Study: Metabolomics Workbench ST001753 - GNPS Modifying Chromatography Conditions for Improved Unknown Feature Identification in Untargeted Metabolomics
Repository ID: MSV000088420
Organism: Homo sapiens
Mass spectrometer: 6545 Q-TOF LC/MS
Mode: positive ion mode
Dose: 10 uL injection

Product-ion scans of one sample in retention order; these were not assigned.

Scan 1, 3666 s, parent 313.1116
91.0566[32]  123.0505[41]  142.0731[46]  151.0745[49]  158.0919[54]  164.0783[21]  167.1511[24]  180.0711[46]  181.0928[46]  182.0406[91]  195.0684[27]  197.0486[64]  223.1186[45]  238.0735[104]  251.1055[24]  252.1158[26]  253.8727[21]  254.0946[31]  255.0856[123]  255.1040[86]  256.0874[138]  313.1124[1000]

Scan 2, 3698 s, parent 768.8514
44.0502[43]  175.1189[124]  181.0840[57]  187.0689[48]  331.2046[44]  425.1474[53]  445.2498[67]  446.2471[73]  460.1654[97]  470.4002[30]  500.1718[26]  574.2981[106]  575.2914[29]  596.1863[31]  614.2004[59]  632.2210[32]  645.3346[113]  675.6753[52]  676.1967[39]  758.4150[124]  760.3417[192]  768.8502[1000]

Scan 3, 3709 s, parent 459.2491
45.0450[1000]  46.0485[271]  119.0861[106]  214.1462[117]  214.9140[590]  223.8053[399]  223.8437[45]  223.9057[42]  237.1038[70]  357.8381[41]  367.8066[42]  389.9535[248]  405.1454[93]  415.2165[117]

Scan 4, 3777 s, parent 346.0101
111.0888[233]  112.0997[755]  113.1057[401]  140.0011[217]  153.0090[273]  157.9812[216]  183.9891[150]  186.0457[341]  187.0516[363]  196.0406[251]  197.0355[315]  198.0319[168]  199.0130[292]  212.0255[253]  214.0469[327]  215.0411[165]  243.0056[378]  257.0183[171]  258.0304[1000]  284.0203[290]  285.0150[190]  302.0230[445]

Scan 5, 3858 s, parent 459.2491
45.0446[1000]  119.0847[288]  135.0771[67]  185.1485[111]  197.0800[186]  221.1410[80]  281.1350[98]  343.9103[65]  369.1824[41]  414.8148[93]  446.8698[43]

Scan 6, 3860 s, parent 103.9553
58.0645[662]  60.0811[1000]

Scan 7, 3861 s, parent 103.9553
45.0580[1000]  45.0836[42]  60.0814[609]  60.2269[100]  72.1064[121]

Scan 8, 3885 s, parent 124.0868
42.0343[572]  81.0699[348]  82.0739[105]  83.0602[1000]  107.0590[357]  124.0850[663]

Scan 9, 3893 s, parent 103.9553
45.0329[1000]

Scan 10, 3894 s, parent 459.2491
45.0452[1000]  90.0542[92]  119.0842[221]  141.0892[107]  173.0957[89]  237.1491[69]  345.8723[75]

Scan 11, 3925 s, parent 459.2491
45.0342[133]  45.0452[1000]  119.0873[74]  209.1149[118]  315.1687[94]  328.1861[53]  347.1712[78]  367.8036[41]  418.8687[56]  441.9980[68]

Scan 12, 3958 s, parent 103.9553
72.0811[1000]
